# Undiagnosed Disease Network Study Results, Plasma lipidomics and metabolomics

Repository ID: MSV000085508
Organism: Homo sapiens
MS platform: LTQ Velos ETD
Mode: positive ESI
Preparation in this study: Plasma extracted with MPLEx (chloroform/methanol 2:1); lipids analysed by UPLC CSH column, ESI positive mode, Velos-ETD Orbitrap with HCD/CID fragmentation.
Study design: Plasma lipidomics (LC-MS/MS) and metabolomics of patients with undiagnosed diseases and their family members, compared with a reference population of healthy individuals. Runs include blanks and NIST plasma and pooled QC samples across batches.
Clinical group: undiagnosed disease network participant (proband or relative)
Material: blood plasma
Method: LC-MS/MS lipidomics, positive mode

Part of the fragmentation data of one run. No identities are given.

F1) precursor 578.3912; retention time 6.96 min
147.0803   12.5
165.1666   15.2
279.1958   13.3
349.3317   9.6
403.4489   12.0
520.3013   41.5
541.4352   16.4
542.4660   10.5
559.4542   100.0
560.4042   57.0

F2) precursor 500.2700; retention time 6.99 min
439.2235   100.0
457.2007   86.0
457.9767   2.1
482.2813   18.0

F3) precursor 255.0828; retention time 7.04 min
155.1819   4.7
195.1292   13.9
196.1540   11.0
197.1110   4.7
199.2062   5.3
209.2186   4.7
213.0352   100.0
219.2804   4.7
223.0533   6.2
237.2497   23.2

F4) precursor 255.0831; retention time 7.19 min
95.0737   18.2
107.0681   41.7
121.0123   15.4
159.2080   16.0
181.0357   16.1
197.1275   23.0
213.0863   39.7
219.0980   44.6
226.9928   17.5
237.2185   100.0

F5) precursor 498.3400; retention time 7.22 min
104.1066   4.7
184.0729   100.0
185.0766   39.0
186.0773   29.6
480.3353   3.0
498.3460   3.0

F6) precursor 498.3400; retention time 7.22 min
184.0534   100.0
185.0607   37.9
186.0593   19.3
478.3866   3.7
479.3498   75.2
480.3414   86.2
481.0020   2.8

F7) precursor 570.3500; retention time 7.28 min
184.0239   15.9
371.1740   12.5
510.2306   15.2
511.2330   6.5
552.3050   100.0
553.3422   36.0

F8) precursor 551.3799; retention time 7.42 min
146.9814   100.0
346.3323   57.2
368.3145   5.5
491.3011   3.3
492.3069   98.3
551.3810   19.7

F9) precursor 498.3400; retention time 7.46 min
104.1065   38.3
105.1097   11.8
184.0728   100.0
185.0764   33.5
186.0772   19.3
314.2766   2.1
479.3316   3.2
480.3335   6.4
498.3444   10.3

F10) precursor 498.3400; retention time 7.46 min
104.1224   5.9
105.1307   2.3
184.0767   24.6
185.0766   8.2
479.3557   100.0
480.3270   25.4

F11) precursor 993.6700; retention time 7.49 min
104.1066   62.9
105.1099   11.7
184.0730   100.0
185.0766   19.9
478.3292   8.3
479.3319   12.0
480.3342   7.1
496.3395   45.8
497.3425   65.1
498.3445   44.5

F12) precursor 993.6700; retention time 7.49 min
478.3657   10.4
479.3860   16.9
480.3681   9.8
496.4156   73.0
497.3848   100.0
498.3558   63.0
511.3970   7.2
599.4902   19.1
600.4865   36.9
601.4826   28.7

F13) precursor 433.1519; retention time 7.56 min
159.0973   3.3
215.1353   11.5
223.0260   5.1
244.9727   7.7
271.1972   10.1
279.0770   26.5
321.0178   23.2
335.1567   81.8
377.0675   100.0
415.3698   2.3

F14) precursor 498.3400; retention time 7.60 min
104.1066   42.2
105.1099   14.2
184.0729   100.0
185.0765   38.3
186.0773   23.9
315.2806   2.4
479.3344   2.7
480.3344   7.8
498.3444   13.4

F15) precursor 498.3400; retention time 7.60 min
104.1306   8.8
105.1189   4.1
184.0803   34.0
185.0653   12.4
186.0495   4.7
478.4424   3.6
479.3936   100.0
480.3747   78.8

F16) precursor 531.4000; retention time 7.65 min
184.0536   27.7
185.0454   8.3
186.0378   2.7
511.7973   4.6
512.4292   100.0
513.3727   53.3

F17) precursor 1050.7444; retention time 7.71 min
104.1067   58.7
184.0730   100.0
185.0766   2.7
258.1100   2.9
504.3447   9.4
511.3883   10.0
522.3553   50.2
523.3580   8.1
529.3986   52.7
530.4015   7.1

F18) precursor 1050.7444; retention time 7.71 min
504.3136   15.1
511.3644   15.1
522.3197   100.0
523.3069   2.9
528.4949   4.6
529.3527   99.1
536.3174   6.3
543.3961   6.2
625.4081   33.1
632.4571   30.6

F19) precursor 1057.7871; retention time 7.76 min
104.1066   57.7
184.0729   92.3
258.1098   2.5
346.3322   2.9
511.3876   17.7
528.3953   2.0
529.3982   100.0
530.3972   2.0

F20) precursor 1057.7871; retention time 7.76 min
511.3809   16.8
528.3962   3.4
529.3902   100.0
530.4191   3.4
543.3840   7.4
632.4887   36.2

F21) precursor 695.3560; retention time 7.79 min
184.1204   100.0
496.1013   18.1
509.4662   22.7
542.1681   18.1
555.4990   55.1
618.3126   21.2
635.1125   37.7
639.0921   24.9
677.8303   64.5
678.5125   59.1

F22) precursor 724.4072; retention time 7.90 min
473.9986   7.7
585.8879   3.4
637.4510   21.0
638.4032   100.0
665.3022   4.2
666.2434   2.9
690.6759   7.3
706.4723   12.3
707.5383   7.1
716.0907   4.7

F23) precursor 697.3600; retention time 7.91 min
636.4025   4.6
637.3327   100.0
638.3592   10.3
659.3372   11.1
660.3270   4.8
667.2343   3.9
679.5494   7.7

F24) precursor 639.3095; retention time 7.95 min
337.0231   2.5
338.0259   2.8
393.0852   4.0
394.0889   7.8
395.0905   6.9
526.1826   14.0
527.1850   29.8
582.2446   21.1
583.2474   100.0
639.3109   15.6

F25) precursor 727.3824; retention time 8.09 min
232.8407   2.9
313.1182   3.9
369.1817   28.9
557.2064   14.5
613.2679   67.8
669.3303   100.0

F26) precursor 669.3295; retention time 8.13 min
181.0259   15.5
245.0935   7.9
283.1089   10.7
313.1195   28.6
369.1821   100.0
383.1976   3.0
501.1439   3.7
557.2059   55.2
613.2678   98.5
669.3306   45.3

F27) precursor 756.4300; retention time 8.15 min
133.0857   21.8
177.1127   7.6
184.0730   7.7
369.1805   16.7
483.2528   5.4
532.1891   4.9
613.2685   42.9
669.3301   100.0
727.1356   4.7
756.4293   31.8

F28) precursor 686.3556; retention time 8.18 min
431.1385   2.6
468.0879   8.3
504.2837   12.1
569.4305   3.4
571.3918   9.5
626.2467   4.6
627.4753   4.5
628.3669   4.1
668.2249   7.2
669.3167   100.0

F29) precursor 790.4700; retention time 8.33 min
591.3195   62.1
605.6166   78.7
708.8234   23.7
730.3343   41.8
731.3679   22.7
732.4363   38.1
771.6765   22.6
772.7489   64.3
773.6225   100.0
790.4745   54.1

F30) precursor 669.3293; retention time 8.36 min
133.0859   4.8
181.0259   16.1
245.0934   6.4
283.1083   11.4
313.1197   30.5
369.1820   100.0
501.1419   3.9
557.2056   52.1
613.2677   93.5
669.3244   32.7

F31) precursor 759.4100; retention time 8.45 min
164.9201   6.1
184.0731   15.0
241.0619   4.9
245.0933   8.4
283.2630   5.1
284.2660   5.1
371.1969   5.5
401.2081   100.0
677.4022   4.6
701.3566   46.0

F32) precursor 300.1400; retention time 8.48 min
107.0854   6.0
168.0495   14.5
199.1452   7.9
212.1846   6.8
240.0919   57.8
242.1440   10.7
254.1814   15.5
259.1843   13.9
282.2297   100.0
283.2532   59.2

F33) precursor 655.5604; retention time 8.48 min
104.9919   12.1
301.1402   12.7
301.2107   100.0
373.1638   9.7
374.1917   3.5
375.1826   38.1
377.1969   11.8
543.1931   3.6
573.4155   7.5
637.4109   4.1

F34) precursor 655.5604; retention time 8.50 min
301.1548   58.3
352.3062   13.2
374.1999   10.6
375.1505   100.0
377.1457   19.1
573.4129   26.1
597.4404   12.6
599.2194   15.4
637.4154   19.1
638.4387   14.5

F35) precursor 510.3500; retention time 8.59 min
139.0296   5.5
184.1306   9.7
198.0668   100.0
449.4121   6.4
452.3242   8.8
453.2477   5.1
469.1639   9.4
478.4530   4.7
492.3528   52.4
493.3710   56.9

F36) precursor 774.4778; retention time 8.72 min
546.4272   16.1
565.3044   9.7
671.0797   9.4
692.4547   9.9
714.2258   17.6
715.2356   10.1
716.3118   21.2
756.6422   26.9
757.5411   100.0
774.4893   20.3

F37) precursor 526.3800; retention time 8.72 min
104.1065   4.8
184.0730   100.0
185.0766   39.4
186.0773   25.9
508.3677   4.4
526.3757   21.3

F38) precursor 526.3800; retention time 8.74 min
184.0752   78.1
185.0338   32.7
186.0582   21.8
327.1651   6.4
506.3956   4.2
507.3514   23.7
508.3685   100.0
509.3838   15.6

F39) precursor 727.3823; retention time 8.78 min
104.9930   5.1
155.9260   4.8
187.2007   4.4
327.2261   100.0
328.2292   17.6
374.3729   5.3
583.7855   5.3
613.2648   5.7
669.3260   7.9

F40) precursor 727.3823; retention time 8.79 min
327.2549   100.0
328.2101   33.9
627.0016   6.6
645.5560   11.4
667.5338   16.1
668.7975   12.1
669.4671   55.3
691.5054   10.8
709.1910   14.9
710.5272   9.2

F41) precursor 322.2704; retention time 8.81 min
321.1642   2.4
321.2097   58.3
322.1726   0.9
322.2136   12.7
322.2710   100.0
322.3532   0.5
322.3700   0.5

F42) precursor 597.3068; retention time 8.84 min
319.2659   11.1
404.4142   14.9
421.3169   7.0
455.2538   8.1
497.3043   10.6
515.2168   7.0
539.3171   11.9
544.3351   7.9
578.4647   51.3
579.4386   100.0

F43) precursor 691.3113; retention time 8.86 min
184.0241   100.0
185.0734   6.9
327.2410   32.2
485.1885   6.9
631.3900   8.9
632.5991   8.4
633.4271   15.5
673.5146   37.0
674.4657   25.9
681.8997   9.5

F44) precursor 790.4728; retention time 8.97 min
591.3799   46.6
605.6124   58.9
707.4468   100.0
708.4972   69.6
730.3796   23.4
732.4885   18.7
771.5719   31.2
772.6234   91.2
773.5582   78.8
790.4765   88.7

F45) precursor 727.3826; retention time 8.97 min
104.9921   8.7
184.0733   8.1
196.9467   2.4
327.2263   100.0
328.2295   24.4
329.2319   4.4
336.0692   2.3
482.8394   2.4
566.8222   2.4
620.0912   2.6

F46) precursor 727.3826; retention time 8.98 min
327.2280   100.0
328.2866   25.1
329.2564   6.0
651.3708   6.6
667.5546   15.8
668.4242   15.4
669.4519   18.8
675.8145   6.1
709.5129   13.3
710.6682   8.3

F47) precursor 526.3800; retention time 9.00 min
104.1066   40.5
105.1099   13.2
184.0730   100.0
185.0766   35.1
186.0773   19.9
507.3628   4.7
508.3654   9.1
526.3759   23.3

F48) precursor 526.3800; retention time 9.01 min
184.0657   25.0
185.0266   6.8
507.3341   100.0
508.2911   38.3

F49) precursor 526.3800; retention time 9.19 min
104.1066   43.5
105.1099   14.2
184.0730   100.0
185.0766   37.1
186.0774   30.5
298.1280   2.0
343.3109   2.3
508.3651   12.5
526.3760   35.1

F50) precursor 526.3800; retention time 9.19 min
184.0744   23.1
185.0467   9.1
186.0751   4.8
506.4184   4.2
507.3791   40.5
508.3832   100.0
509.3383   4.2

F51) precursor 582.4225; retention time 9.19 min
104.1067   5.0
133.0856   5.1
165.0308   3.2
241.0630   2.0
283.2626   100.0
297.1256   3.2
298.1269   3.8
353.1866   7.6
354.1902   13.6
526.2206   9.9

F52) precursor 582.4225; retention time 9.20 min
283.2071   22.7
353.1375   3.5
354.2271   4.9
524.3658   14.2
525.3043   5.8
526.2166   23.8
527.1558   3.1
564.5087   10.8
565.4513   100.0
573.6843   3.0

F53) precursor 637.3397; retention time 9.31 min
165.0309   15.0
241.0622   7.6
297.1245   11.7
353.1872   100.0
393.0859   6.6
525.1639   11.7
525.2267   17.5
581.2159   17.5
581.2877   70.7
637.3423   90.9

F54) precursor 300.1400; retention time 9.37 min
123.0929   2.8
185.1386   4.9
196.1155   2.8
228.1039   4.2
240.0555   15.7
242.0969   4.1
264.0235   8.3
276.9045   19.0
281.1847   4.1
283.2585   100.0

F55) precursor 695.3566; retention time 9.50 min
133.0858   4.0
164.9211   4.5
184.0729   7.5
308.2675   3.5
309.2779   44.9
450.0462   3.7
457.1824   3.5
509.6024   3.8
637.3669   100.0
638.3712   10.3

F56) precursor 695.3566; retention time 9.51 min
307.3706   4.2
575.5468   5.5
613.2888   5.1
619.4249   4.6
635.4142   13.9
637.3839   100.0
657.9883   10.4
677.5126   19.9
678.5114   9.3
685.6169   9.9

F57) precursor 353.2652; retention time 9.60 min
172.2187   17.9
173.1380   30.7
221.2469   19.5
261.2270   21.7
279.2849   18.7
293.2686   46.1
309.2182   17.2
317.3419   26.4
335.3336   100.0
336.2769   26.6

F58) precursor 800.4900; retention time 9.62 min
719.3647   36.6
726.6142   22.5
740.2227   100.0
741.3221   32.6
742.4852   41.2
764.4780   22.3
781.9161   26.6
782.5797   93.3
783.5543   57.2
789.9243   48.5

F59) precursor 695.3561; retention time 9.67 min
327.0063   22.4
575.5718   17.3
597.3670   22.6
613.1135   21.2
635.4902   31.0
637.4133   88.8
659.4181   14.8
676.4305   27.1
677.4432   100.0
678.4753   74.6

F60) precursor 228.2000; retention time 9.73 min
97.0777   2.9
129.0953   2.1
175.1769   38.8
193.1471   87.5
210.1526   14.4
211.1519   100.0
